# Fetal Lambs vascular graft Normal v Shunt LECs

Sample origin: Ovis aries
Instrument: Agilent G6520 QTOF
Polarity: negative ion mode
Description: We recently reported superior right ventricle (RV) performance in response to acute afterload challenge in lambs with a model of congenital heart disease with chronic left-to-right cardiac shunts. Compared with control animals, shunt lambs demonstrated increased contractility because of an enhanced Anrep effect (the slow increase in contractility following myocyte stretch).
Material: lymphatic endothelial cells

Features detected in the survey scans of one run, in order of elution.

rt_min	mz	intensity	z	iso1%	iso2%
3.27	466.888	7.9e2	-	-	-
3.31	285.100	1.4e3	-	-	-
3.32	241.215	1.6e3	-	-	-
3.32	247.057	1.2e3	-	-	-
3.32	230.987	1.1e3	-	-	-
3.32	363.009	7.9e2	-	-	-
3.34	177.040	9.7e2	-	-	-
3.34	361.007	8.8e2	-	-	-
3.36	351.224	1.2e3	-	-	-
3.36	434.875	1.1e3	-	-	-
3.36	173.958	9.4e2	-	-	-
3.36	184.959	8.4e2	-	-	-
3.37	319.230	1.2e3	-	-	-
3.39	230.983	1.1e3	-	-	-
3.39	381.229	9.4e2	-	-	-
3.39	544.958	9.1e2	-	-	-
3.41	256.898	1.4e3	-	-	-
3.41	422.842	9.6e2	-	-	-
3.41	337.208	9.3e2	-	-	-
3.41	286.975	9.1e2	-	-	-
3.42	436.859	1.3e3	-	-	-
3.42	351.227	1.1e3	-	-	-
3.42	908.054	1.1e3	-	-	-
3.42	321.209	1.0e3	-	-	-
3.44	138.943	1.1e3	-	-	-
3.44	182.855	8.0e2	-	-	-
3.44	143.021	7.9e2	-	-	-
3.44	1036.078	7.6e2	-	-	-
3.47	323.010	1.3e3	-	-	-
3.47	881.020	1.1e3	-	-	-
3.47	176.981	1.0e3	-	-	-
3.47	161.003	9.3e2	-	-	-
3.49	307.195	1.6e3	-	-	-
3.49	130.992	1.4e3	-	-	-
3.49	218.929	1.1e3	-	-	-
3.49	440.855	1.1e3	-	-	-
3.49	196.874	1.1e3	-	-	-
3.49	317.080	7.9e2	-	-	-
3.51	192.884	1.5e3	-	-	-
3.54	247.057	1.4e3	-	-	-
3.54	807.990	1.1e3	-	-	-
3.54	416.811	9.9e2	-	-	-
3.54	361.011	9.5e2	-	-	-
3.54	396.838	8.9e2	-	-	-
3.54	498.879	8.2e2	-	-	-
3.54	396.218	7.9e2	-	-	-
3.54	470.895	7.7e2	-	-	-
3.56	232.924	1.3e3	-	-	-
3.56	180.998	1.2e3	-	-	-
3.56	156.953	1.2e3	-	-	-
3.56	223.022	9.9e2	-	-	-
3.56	202.031	9.9e2	-	-	-
3.56	367.361	9.8e2	-	-	-
3.56	168.835	9.6e2	-	-	-
3.56	297.244	9.0e2	-	-	-
3.57	438.856	1.4e3	-	-	-
3.57	278.945	1.3e3	-	-	-
3.57	361.007	1.2e3	-	-	-
3.57	434.885	9.2e2	-	-	-
3.57	158.919	9.1e2	-	-	-
3.57	482.942	8.9e2	-	-	-
3.57	484.942	8.6e2	-	-	-
3.57	352.849	8.2e2	-	-	-
3.57	189.005	8.0e2	-	-	-
3.59	408.860	1.6e3	-	-	-
3.59	279.164	9.8e2	-	-	-
3.59	184.961	9.8e2	-	-	-
3.59	500.878	8.2e2	-	-	-
3.59	380.969	7.7e2	-	-	-
3.61	136.935	1.3e3	-	-	-
3.61	209.004	7.7e2	-	-	-
3.62	232.927	1.1e3	-	-	-
3.62	326.185	1.1e3	-	-	-
3.62	381.373	1.0e3	-	-	-
3.62	388.818	7.9e2	-	-	-
3.64	249.974	1.4e3	-	-	-
3.66	187.002	1.5e3	-	-	-
3.67	402.979	9.0e2	-	-	-
3.69	280.234	1.3e3	-	-	-
3.69	881.026	1.3e3	-	-	-
3.69	445.186	1.2e3	-	-	-
3.69	188.999	8.6e2	-	-	-
3.71	194.880	1.6e3	-	-	-
3.71	201.114	1.3e3	-	-	-
3.71	277.206	9.8e2	-	-	-
3.72	203.020	1.2e3	-	-	-
3.72	165.001	9.9e2	-	-	-
3.74	367.356	1.4e3	1	31	-
3.74	266.151	8.1e2	-	-	-
3.76	326.187	1.5e3	-	-	-
3.76	216.926	1.2e3	-	-	-
3.76	262.933	8.7e2	-	-	-
3.76	183.007	8.0e2	-	-	-
3.76	396.840	7.8e2	-	-	-
3.77	727.993	7.6e2	-	-	-
3.79	256.898	1.3e3	-	-	-
3.79	278.946	1.1e3	-	-	-
3.79	202.028	1.1e3	-	-	-
3.79	353.340	9.4e2	-	-	-
3.79	158.918	8.7e2	-	-	-
